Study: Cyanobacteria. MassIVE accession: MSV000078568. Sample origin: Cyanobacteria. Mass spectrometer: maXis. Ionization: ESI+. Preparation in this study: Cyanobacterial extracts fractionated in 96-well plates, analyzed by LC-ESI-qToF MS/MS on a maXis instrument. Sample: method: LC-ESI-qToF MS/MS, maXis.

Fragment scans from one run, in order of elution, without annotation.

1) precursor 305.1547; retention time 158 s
strong (>30%): 305.1590
medium (5-30%): 137.0087 140.1412 175.0908 221.0567 239.1412 239.1782 245.9045 247.0012 257.1988 259.9481 260.2370 286.1130 303.1940

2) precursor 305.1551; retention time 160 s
strong (>30%): 305.1571
medium (5-30%): 137.0621 194.0589 203.9983 217.7637 226.0949 229.0796 230.9602 259.0565 262.0475 264.1428 267.9085 282.9032 303.2249

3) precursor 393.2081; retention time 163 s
strong (>30%): 393.2107
medium (5-30%): 52.9350 149.0235 150.0256 167.0343 191.1090 221.9452 261.9123 271.2190 279.1562 285.0163 307.9430 333.0846 347.1907

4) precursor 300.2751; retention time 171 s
strong (>30%): 300.2765
medium (5-30%): 140.1426 223.0883 240.9909 257.2458 263.0022 298.3082
weak (<5%): 193.7845 194.9444 226.0920 235.1015 245.0798 257.9774 258.0804

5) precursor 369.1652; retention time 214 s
strong (>30%): 369.1663
medium (5-30%): 141.1156 202.1486 203.1063 217.0732 219.0627 226.0885 232.9240 271.2085 288.1764 309.1099 309.1475 321.9146 351.8786

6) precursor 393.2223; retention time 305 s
strong (>30%): 235.1290 325.2355
medium (5-30%): 149.0208 150.0262 236.1347 285.1002 289.1793 292.1772 309.0581 326.2386 347.2213 359.2280 391.2105 393.2260

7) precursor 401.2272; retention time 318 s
strong (>30%): 401.2263
medium (5-30%): 219.1004 220.1018 227.1031 229.1177 259.1335 263.1217 274.1522 286.1492 325.2383 355.1902 383.2112 389.1767 399.2149

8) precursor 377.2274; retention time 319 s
strong (>30%): 235.1298 288.1690 375.2122 377.2295
medium (5-30%): 233.1137 233.1488 251.1563 262.1555 290.1833 297.0896 301.1449 331.1852 359.2169 360.2294

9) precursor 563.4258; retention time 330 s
strong (>30%): 293.2093 294.2129
medium (5-30%): 290.1772 291.1859 295.2226
weak (<5%): 193.1174 254.2799 266.9517 277.2242 289.1807 291.1538 294.9536 307.0216 425.5186

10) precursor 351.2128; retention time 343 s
strong (>30%): 349.1975 351.2127
medium (5-30%): 179.1049 222.1853 223.1297 244.2247 255.9487 264.1168 269.1566 278.1626 279.1549 280.1627 285.1371 333.2054

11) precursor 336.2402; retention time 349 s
strong (>30%): 336.2426
medium (5-30%): 258.2781 291.1561 309.1730 327.2355 327.7366
weak (<5%): 253.2153 271.1928 293.1598 293.2149 298.1790 319.2298 328.2396 334.1655

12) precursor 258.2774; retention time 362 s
strong (>30%): 258.2795
medium (5-30%): 162.9725 256.2615 256.2972
weak (<5%): 105.0644 132.9984 136.0897 165.9272 194.9137 198.9506 200.1194 226.1277 228.1195 245.0870

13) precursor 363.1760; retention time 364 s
strong (>30%): 261.1103 363.1792
medium (5-30%): 125.0233 163.1466 174.8032 181.0945 237.1147 262.1068 338.9138 345.2393 360.2362 361.1966 361.2285 361.2642

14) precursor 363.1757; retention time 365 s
strong (>30%): 261.1086 363.1761
medium (5-30%): 111.0428 160.1729 188.9217 247.1767 262.1152 269.2026 286.3132 299.1961 317.8773 361.1240 361.1895 361.2344

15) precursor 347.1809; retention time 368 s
strong (>30%): 262.1178 345.2017 347.1823
medium (5-30%): 121.1043 175.0731 175.1088 247.0928 248.1061 263.1172 269.3044 299.2019
weak (<5%): 162.1010 271.1399 335.1615

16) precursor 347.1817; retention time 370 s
strong (>30%): 262.1173 347.1827
medium (5-30%): 247.0939 263.1214 345.2038
weak (<5%): 158.9614 222.0842 248.0927 259.2099 264.1222 281.1946 287.7947 289.1334 311.1676

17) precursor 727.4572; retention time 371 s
strong (>30%): 347.1849 727.4628
medium (5-30%): 262.1194 291.7521 348.1860 403.2483 404.2448 405.2615 410.1437 413.2588 541.8172 576.2469 635.8107 725.4120

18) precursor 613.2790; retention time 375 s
strong (>30%): 335.1262
medium (5-30%): 162.9236 230.0721 245.0844 247.0983 299.2021 301.1416 309.2370 313.0428 333.2041 336.1288 355.1468 382.2309 577.9220

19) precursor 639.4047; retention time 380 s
strong (>30%): 363.2143 639.4077
medium (5-30%): 261.0341 280.0726 297.0620 301.1396 315.0805 361.2002 363.1075 364.2191 381.1154 637.3522
weak (<5%): 549.0172 637.7241

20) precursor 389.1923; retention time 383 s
strong (>30%): 389.1938
medium (5-30%): 149.0215 387.2511
weak (<5%): 109.0636 161.1294 175.1114 231.0537 235.1299 240.9323 299.1382 320.2671 325.2194 371.3620 386.2484

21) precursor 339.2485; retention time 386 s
strong (>30%): 339.2507
medium (5-30%): 301.1382 323.1440
weak (<5%): 102.0685 107.0842 137.0617 241.1379 267.1562 277.1796 292.9004 305.2276 334.2220 337.1902 337.2385

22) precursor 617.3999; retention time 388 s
strong (>30%): 339.2505
medium (5-30%): 301.1389 340.2533 341.2539
weak (<5%): 105.0705 131.0750 142.0015 164.0685 176.9654 185.0465 215.2387 302.1443 303.1956 339.0243

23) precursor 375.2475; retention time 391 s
strong (>30%): 375.2505
medium (5-30%): 117.0989 120.0573 234.1594 249.1478 263.2114 266.1257 279.1595 293.2190 301.1387 318.1758 344.1333 359.2345 373.2007

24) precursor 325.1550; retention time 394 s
strong (>30%): 325.1562
medium (5-30%): 121.0607 180.0697 238.9715 281.1802 302.1546 323.1573 323.2164 323.6508
weak (<5%): 105.0684 143.0898 182.0748 283.1005 323.1851

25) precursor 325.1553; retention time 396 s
strong (>30%): 325.1564
medium (5-30%): 171.0700 180.0680 322.6515 323.1514 323.2193
weak (<5%): 61.8989 199.1463 252.1069 284.1262 288.2543 298.1684 309.1278 323.1747

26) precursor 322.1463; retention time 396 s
strong (>30%): 171.0637 180.0670 322.1452
medium (5-30%): 105.0689 173.0605 182.0695 189.0763 209.1021 232.9273 237.0524 246.1319 254.9211 306.1221 320.2247

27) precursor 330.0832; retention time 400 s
strong (>30%): 330.0854
medium (5-30%): 126.0337 135.0553 192.9458 214.8477 223.7874 231.8776 234.9183 260.1692 267.0979 280.8847 291.1709 298.1411 327.3419

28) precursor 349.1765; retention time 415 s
strong (>30%): 349.1746
medium (5-30%): 58.9793 140.1435 145.0969 151.0059 261.1462 270.3139 270.9240 276.0787 289.7196 306.1816 306.9483 347.1796 347.2181

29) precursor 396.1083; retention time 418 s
strong (>30%): 218.1021 396.1092
medium (5-30%): 116.0540 172.1154 173.1222 219.1064 220.0996 222.9856 317.2069 357.1140 375.1260 393.2603
weak (<5%): 181.1655 224.9811

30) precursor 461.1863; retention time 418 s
strong (>30%): 356.1158 357.1200
medium (5-30%): 356.0243 358.1207 359.1267
weak (<5%): 157.9068 158.0318 185.1386 238.8823 294.9055 306.1256 325.1837 384.0494 441.3801

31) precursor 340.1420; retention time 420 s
strong (>30%): 105.0725 119.0867 140.8558 176.0636 195.1332 197.0899 202.0328 217.1379 253.1445 275.1960 291.8644 295.1891 323.6886 336.0367

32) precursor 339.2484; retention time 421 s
strong (>30%): 339.2511
medium (5-30%): 293.2112
weak (<5%): 146.1127 167.0391 203.1405 215.0401 224.9619 263.1439 290.0243 301.1003 305.2382 322.1435 324.3658 337.1664

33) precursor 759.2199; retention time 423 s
strong (>30%): 353.2644 391.1074
medium (5-30%): 354.2677 388.2104 392.1116
weak (<5%): 349.1779 350.1840 389.2342 393.1138 393.2245 394.1103 396.1086 409.1172 757.3970

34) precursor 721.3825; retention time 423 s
strong (>30%): 353.2658
medium (5-30%): 354.2682 391.1057
weak (<5%): 349.1719 350.1805 351.2014 354.1455 355.2658 356.1184 392.1065 393.1140 397.1008 408.0850 511.9598

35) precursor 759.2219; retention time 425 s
strong (>30%): 353.2642 391.1067 392.1120
medium (5-30%): 349.1758 354.2639
weak (<5%): 104.0120 305.1751 318.2005 350.1688 353.3201 355.2727 361.4030 393.2224 404.2392

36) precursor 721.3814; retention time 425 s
strong (>30%): 353.2650
medium (5-30%): 354.2683 355.2691 391.1079 392.1122
weak (<5%): 313.2130 317.2085 350.1744 351.1843 353.3235 354.1550 356.1159 359.2250 393.1148

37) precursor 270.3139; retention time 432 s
strong (>30%): 270.3141
medium (5-30%): 48.0620 113.1478 141.0088 144.0862 158.9583 193.0777 210.1984 217.2045 220.1419 227.1155 234.1491 246.1309 247.0780

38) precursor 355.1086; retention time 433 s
strong (>30%): 353.2647
medium (5-30%): 90.9795 100.0734 137.0571 157.1047 191.9790 232.1378 265.1815 277.1769 278.1812 287.0150 288.9160 338.7306 353.2212

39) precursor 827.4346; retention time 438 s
strong (>30%): 425.2137
medium (5-30%): 365.1929 426.2184 427.2191 428.2146
weak (<5%): 322.7652 334.2437 355.2020 366.2003 369.1520 425.0375 425.0909 524.7969 701.1779

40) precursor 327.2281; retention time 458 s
strong (>30%): 327.2290
medium (5-30%): 140.9193 143.1157 159.1192 192.9370 197.0280 198.2003 273.0468 281.9255 286.3069 299.1892 306.1318 324.1177 325.2200

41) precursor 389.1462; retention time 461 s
strong (>30%): 307.2235 387.1494 389.1484
medium (5-30%): 149.0241 275.0273 304.7163 308.2260 311.1603 321.3826 326.1961 326.3723 327.2446 347.3234 373.2065

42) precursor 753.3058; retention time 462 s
strong (>30%): 387.1511 389.1482
medium (5-30%): 307.2238 388.1541 390.1508
weak (<5%): 308.2263 309.2292 391.1502 391.2438 392.2764 393.2844

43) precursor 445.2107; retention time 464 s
strong (>30%): 427.2049 428.2065
medium (5-30%): 133.0836 240.8865 321.9202 337.2315 340.1396 343.1983 369.1945 389.1520 423.1980 443.2939 443.3328 445.2145

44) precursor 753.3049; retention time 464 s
strong (>30%): 307.2240 387.1517 388.1545 389.1476
medium (5-30%): 179.0316 295.2821 308.2326 390.1497 392.2757 574.5199 733.4393
weak (<5%): 343.2046 419.2562 495.3576

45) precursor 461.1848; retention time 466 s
strong (>30%): 443.1825 444.1804 461.1873
medium (5-30%): 121.1024 128.9577 137.1323 153.0626 264.1042 339.1495 356.1192 397.3260 423.3251 445.1718 459.3285

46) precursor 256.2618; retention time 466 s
strong (>30%): 256.2635
weak (<5%): 116.9334 118.1224 137.0995 143.0867 157.0852 159.1124 172.1430 193.1756 197.9155 208.9926 219.1756 227.1228 244.1535

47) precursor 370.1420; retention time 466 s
strong (>30%): 310.1232 338.1164 370.1467
medium (5-30%): 95.0880 205.0844 269.9651 293.2096 306.7079 308.1019 311.1233 313.1729 339.1244 342.1154 368.0829

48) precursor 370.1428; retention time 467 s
strong (>30%): 338.1150 370.1440
medium (5-30%): 189.1137 195.0805 203.0735 235.0817 277.0881 310.1228 311.1253 311.1789 327.2235 339.1208 367.2357 368.3611

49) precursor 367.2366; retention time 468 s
strong (>30%): 367.2385
medium (5-30%): 116.0525 172.1114 177.0157 235.2135 265.1335 310.1245 314.2336 325.2192 327.2304 338.1185 347.3796 365.1317
weak (<5%): 187.9932

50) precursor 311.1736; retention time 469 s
strong (>30%): 311.1731
medium (5-30%): 126.0983 129.0907 158.9680 160.9777 186.9164 197.1903 214.8881 232.0923 235.1406 236.1060 267.1136 309.2289 309.2744

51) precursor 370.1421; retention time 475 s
strong (>30%): 370.1429
medium (5-30%): 310.1210 327.2285 338.1157 339.1247 367.2389
weak (<5%): 105.0746 254.9149 298.0964 310.1542 311.1540 313.0880 316.0639 368.2450

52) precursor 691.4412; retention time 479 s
strong (>30%): 357.2160
medium (5-30%): 321.2401 358.2200 359.2123 360.2143
weak (<5%): 322.2426 357.1244

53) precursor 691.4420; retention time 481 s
strong (>30%): 357.2165
medium (5-30%): 321.2401 358.2188 359.2133 360.2150
weak (<5%): 220.9327 322.2392 323.2468 361.2263

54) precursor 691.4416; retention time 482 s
strong (>30%): 357.2153 359.2136
medium (5-30%): 158.9636 321.2363 358.2187 360.2186
weak (<5%): 164.0477 277.1768 345.2489 357.1148 361.2146 363.2463 506.7205 691.4434

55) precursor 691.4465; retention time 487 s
strong (>30%): 357.2157
medium (5-30%): 224.7554 282.9090 308.0956 321.2401 322.2347 353.2735 358.2234 359.2167 360.2184 424.9096 439.1405 495.9803 623.7170

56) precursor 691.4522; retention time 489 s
strong (>30%): 321.2393 357.2158 359.2145
medium (5-30%): 236.1336 288.9268 322.1431 322.2407 354.2758 358.2156 413.2611 447.3709 486.8476 555.2794 691.4581

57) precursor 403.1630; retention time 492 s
strong (>30%): 321.2411 401.1678 403.1649
medium (5-30%): 322.2442 323.2477
weak (<5%): 127.1110 235.8836 253.2147 262.7055 275.1939 307.2283 308.8554 327.2277 371.1902

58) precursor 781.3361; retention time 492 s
strong (>30%): 321.2399 401.1669 403.1636
medium (5-30%): 322.2466 400.1734 402.1721 404.1652
weak (<5%): 76.0329 323.2498 405.2715 406.1838 419.1346 481.3765 779.5153

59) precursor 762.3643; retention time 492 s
strong (>30%): 384.1910 401.1660 403.1635
medium (5-30%): 321.2394 322.2427 379.2646 385.2007 386.1928 400.1677 402.1681 404.1670
weak (<5%): 272.0760 405.1658 612.3687

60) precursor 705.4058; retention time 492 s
strong (>30%): 401.1667 402.1703 403.1636
medium (5-30%): 158.9592 235.1322 320.2286 321.2418 322.2548 327.2326 345.2022 349.2783 375.9103 404.1677 430.9120

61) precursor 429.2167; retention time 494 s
strong (>30%): 429.2193
medium (5-30%): 158.9690 184.0758 202.0782 206.8881 220.9350 226.9545 240.8244 274.9552 317.1971 363.6585 379.0033 427.0757 427.3225

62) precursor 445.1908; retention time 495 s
strong (>30%): 445.1936
medium (5-30%): 442.2883 443.2048 443.3311
weak (<5%): 174.1438 177.0555 232.0990 243.9418 270.2037 326.1142 347.0794 357.2048 362.8697 417.2571

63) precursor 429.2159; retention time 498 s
strong (>30%): 427.2452 429.2207
medium (5-30%): 113.1019 226.9501 227.9532 259.1048 277.1713 301.1412 302.1432 313.2750 326.8661 385.2075 426.2868 427.2993

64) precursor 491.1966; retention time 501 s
strong (>30%): 160.9707 161.0566 174.1361 181.0990 195.0197 242.2873 355.1157 359.9604 365.3084 380.1286 428.2093 444.1886 469.3247 489.3029

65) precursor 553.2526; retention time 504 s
strong (>30%): 553.2505
medium (5-30%): 105.0681 110.0968 226.9449 285.1059 288.9241 313.1714 349.2619 395.7160 418.8861 420.2011 449.1528 455.2943 551.3757

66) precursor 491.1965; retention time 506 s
strong (>30%): 242.2409 242.2849 280.1310 339.2110 355.1049 356.1114 380.8108 381.2848 402.7883 424.1927 426.2285 444.1797 445.1916 447.8260

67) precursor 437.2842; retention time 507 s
strong (>30%): 437.2874
medium (5-30%): 119.0954 186.1337 198.7980 297.0900 330.2205 336.2883 359.1970 368.2616 375.2190 378.2787 382.6502 435.2372 435.3539

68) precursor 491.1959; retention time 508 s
strong (>30%): 111.0850 234.9608 288.9257 305.1129 355.1040 355.1420 357.1215 381.3004 416.3179 424.9227 445.1911 489.3060 489.4954 491.1976

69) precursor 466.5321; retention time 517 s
strong (>30%): 466.5310
weak (<5%): 140.0865 226.9570 229.1874 257.8175 288.9164 295.1886 330.9040 333.1780 338.1922 401.1995 426.3799 452.0304 464.4329

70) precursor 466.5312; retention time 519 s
strong (>30%): 466.5333
weak (<5%): 113.1312 136.1081 149.0916 191.1058 242.2821 288.9236 330.9091 369.0834 374.2863 391.7360 422.2271 443.2758 464.3603

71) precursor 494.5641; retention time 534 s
strong (>30%): 494.5651
weak (<5%): 158.9614 177.1612 208.9486 226.9507 287.8859 288.9194 290.9231 356.9034 360.9003 378.7744 412.2181 475.3577 479.8946

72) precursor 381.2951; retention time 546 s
strong (>30%): 381.2979
medium (5-30%): 158.9715 203.1462 259.9443 310.8835 379.2434
weak (<5%): 107.9648 109.1002 127.1130 169.9846 286.3043 372.8902 379.1581 379.2713

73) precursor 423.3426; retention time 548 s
strong (>30%): 423.3436
medium (5-30%): 230.7811 288.9171 303.9870 421.2989
weak (<5%): 100.0794 260.2135 269.9053 327.1493 356.0273 370.3074 389.0105 392.1613 420.8251

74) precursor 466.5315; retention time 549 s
strong (>30%): 466.5329
weak (<5%): 135.0509 163.0193 243.2953 244.1369 249.1632 264.1387 326.8611 329.2946 335.2810 341.1008 389.2340 439.0111 457.9995

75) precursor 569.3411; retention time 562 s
strong (>30%): 226.9520 353.2073 513.2823 569.3403
medium (5-30%): 235.1315 242.1013 294.9379 350.2041 354.2141 355.2099 362.9238 430.9125 455.1463 514.2840

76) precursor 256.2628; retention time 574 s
strong (>30%): 256.2634
medium (5-30%): 238.2530
weak (<5%): 107.0917 117.0494 189.0835 192.9070 198.2260 201.1963 205.1710 216.8887 229.2149 231.0577 233.0548 254.1081

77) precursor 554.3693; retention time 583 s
strong (>30%): 554.3712
medium (5-30%): 135.0564 158.9644 184.8845 203.0446 247.0232 351.8947 353.1466 362.9233 422.8954 445.7868 532.3351 533.1620 549.9380

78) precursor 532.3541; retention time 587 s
strong (>30%): 532.3584
medium (5-30%): 192.0018 220.9385 221.1367 226.9554 249.9159 264.9396 305.2111 394.8360 424.3211 465.8042 509.3204 521.3514 529.3622

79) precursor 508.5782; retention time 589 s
strong (>30%): 508.5814
medium (5-30%): 226.9442 226.9625 256.3102 306.8980 336.2559 358.9409 397.2365 410.4748 442.8720 471.1625 486.3305 500.3709 506.5625

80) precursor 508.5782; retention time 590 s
strong (>30%): 508.5807
medium (5-30%): 255.1438 256.3003 397.2397 506.5607
weak (<5%): 271.2123 282.2039 285.2951 335.2202 411.2817 456.8431 464.6958 474.2611 488.8313

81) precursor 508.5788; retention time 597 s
strong (>30%): 441.3364 508.5798
medium (5-30%): 173.1391 210.9387 226.9547 242.2937 256.2621 256.3149 304.8975 318.0626 339.2882 442.3633 458.9596 469.7808

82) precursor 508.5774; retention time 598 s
strong (>30%): 508.5827
medium (5-30%): 184.8980 270.3218 285.3022 296.1344 340.1510 346.2608 413.1533 426.9161 441.3297 442.3452 506.7228
weak (<5%): 473.7937 506.3530

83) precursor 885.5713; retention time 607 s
strong (>30%): 494.5655 495.2998 495.5665
medium (5-30%): 413.2663 414.2723 496.3031 496.5649
weak (<5%): 226.9508 270.3214 301.1450 362.9188 410.4777 496.3991 885.5842

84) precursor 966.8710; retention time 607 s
strong (>30%): 494.5645 495.5655
medium (5-30%): 226.9472 385.6739 401.2164 451.3800 470.1391 495.2961 496.3075 496.5577 577.5142 828.7078 902.2614 966.8723

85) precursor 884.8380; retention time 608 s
strong (>30%): 494.5650 495.5678
medium (5-30%): 362.9262 413.2669 495.2972 496.3105 496.5704 497.5775
weak (<5%): 158.9615 242.1388 301.1383 357.9572 406.9335 615.7955

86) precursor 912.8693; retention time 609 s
strong (>30%): 522.5953 523.5970
medium (5-30%): 207.9573 226.9528 281.1781 301.9955 352.7980 519.9343 520.5527 520.5851 524.6050 562.8569 631.1170 851.8272

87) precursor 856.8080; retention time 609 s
strong (>30%): 413.2703 466.5342 467.5379
medium (5-30%): 226.9494 362.1948 388.0657 429.2213 430.9142 466.0651 468.5301 487.3402 512.7703 523.5988 634.8677

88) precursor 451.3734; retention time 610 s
strong (>30%): 451.3751
medium (5-30%): 413.2657
weak (<5%): 187.1178 190.9079 213.2023 238.8853 247.0977 263.7965 343.2001 377.7293 414.2643 431.9843 449.2425 449.3860

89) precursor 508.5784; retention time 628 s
strong (>30%): 508.5809
weak (<5%): 158.9624 226.9479 235.1041 256.2953 257.3013 326.3401 393.8860 413.2612 432.0998 467.3475 468.3558 474.2906 506.5645

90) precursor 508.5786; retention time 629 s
strong (>30%): 508.5802
medium (5-30%): 467.3504
weak (<5%): 226.9481 236.1398 241.2814 242.2687 244.1186 256.2953 270.3151 284.3326 356.0690 366.9144 481.2951 492.1453

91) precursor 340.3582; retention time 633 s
strong (>30%): 340.3565
medium (5-30%): 95.0959 138.1457 190.8948 200.1987 247.9878 296.8680 318.3049 322.3374 338.3450
